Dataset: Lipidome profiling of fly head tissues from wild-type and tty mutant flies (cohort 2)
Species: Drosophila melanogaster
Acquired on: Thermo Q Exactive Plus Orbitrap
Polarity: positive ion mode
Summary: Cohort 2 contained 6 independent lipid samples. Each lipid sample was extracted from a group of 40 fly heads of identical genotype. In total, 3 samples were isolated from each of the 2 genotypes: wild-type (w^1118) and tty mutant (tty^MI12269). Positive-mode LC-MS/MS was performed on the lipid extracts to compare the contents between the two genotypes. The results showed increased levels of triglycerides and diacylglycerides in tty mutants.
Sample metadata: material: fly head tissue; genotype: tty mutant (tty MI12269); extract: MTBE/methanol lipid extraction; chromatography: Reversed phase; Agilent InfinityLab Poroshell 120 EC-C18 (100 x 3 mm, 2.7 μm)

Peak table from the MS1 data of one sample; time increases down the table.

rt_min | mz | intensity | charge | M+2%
8.44 | 481.171 | 1.4e5 | - | -
8.44 | 725.465 | 1.4e5 | - | -
8.45 | 313.143 | 2.1e5 | - | -
8.45 | 411.332 | 1.9e5 | - | -
8.46 | 500.370 | 1.0e6 | 1 | -
8.46 | 480.308 | 8.7e5 | 1 | -
8.46 | 658.472 | 6.5e5 | 1 | -
8.46 | 689.454 | 5.4e5 | 1 | -
8.46 | 703.422 | 4.4e5 | - | -
8.46 | 487.358 | 3.6e5 | - | -
8.46 | 726.353 | 3.1e5 | - | -
8.46 | 673.448 | 2.6e5 | - | -
8.46 | 781.446 | 2.3e5 | - | -
8.46 | 371.326 | 2.0e5 | - | -
8.46 | 738.462 | 1.6e5 | - | -
8.46 | 335.125 | 1.6e5 | - | -
8.46 | 740.470 | 1.5e5 | - | -
8.46 | 663.428 | 1.4e5 | - | -
8.46 | 451.264 | 1.3e5 | - | -
8.47 | 641.266 | 8.4e5 | 1 | 8
8.47 | 635.248 | 3.6e5 | 1 | -
8.47 | 317.114 | 2.4e5 | - | -
8.47 | 360.289 | 1.5e5 | - | -
8.48 | 629.422 | 4.6e5 | 1 | -
8.48 | 862.608 | 3.2e5 | - | -
8.48 | 393.308 | 2.2e5 | - | -
8.48 | 674.431 | 1.9e5 | 2 | -
8.48 | 561.281 | 1.9e5 | - | -
8.48 | 1118.577 | 1.8e5 | 1 | -
8.48 | 696.444 | 1.7e5 | - | -
8.48 | 481.180 | 1.5e5 | - | -
8.48 | 453.260 | 1.3e5 | - | -
8.49 | 614.446 | 8.0e5 | - | -
8.49 | 818.582 | 7.0e5 | 1 | -
8.49 | 654.441 | 6.5e5 | 1 | -
8.49 | 644.493 | 5.6e5 | 1 | -
8.49 | 450.261 | 5.0e5 | - | -
8.49 | 560.229 | 4.7e5 | 1 | -
8.49 | 689.956 | 4.4e5 | 2 | -
8.49 | 661.355 | 4.4e5 | 1 | -
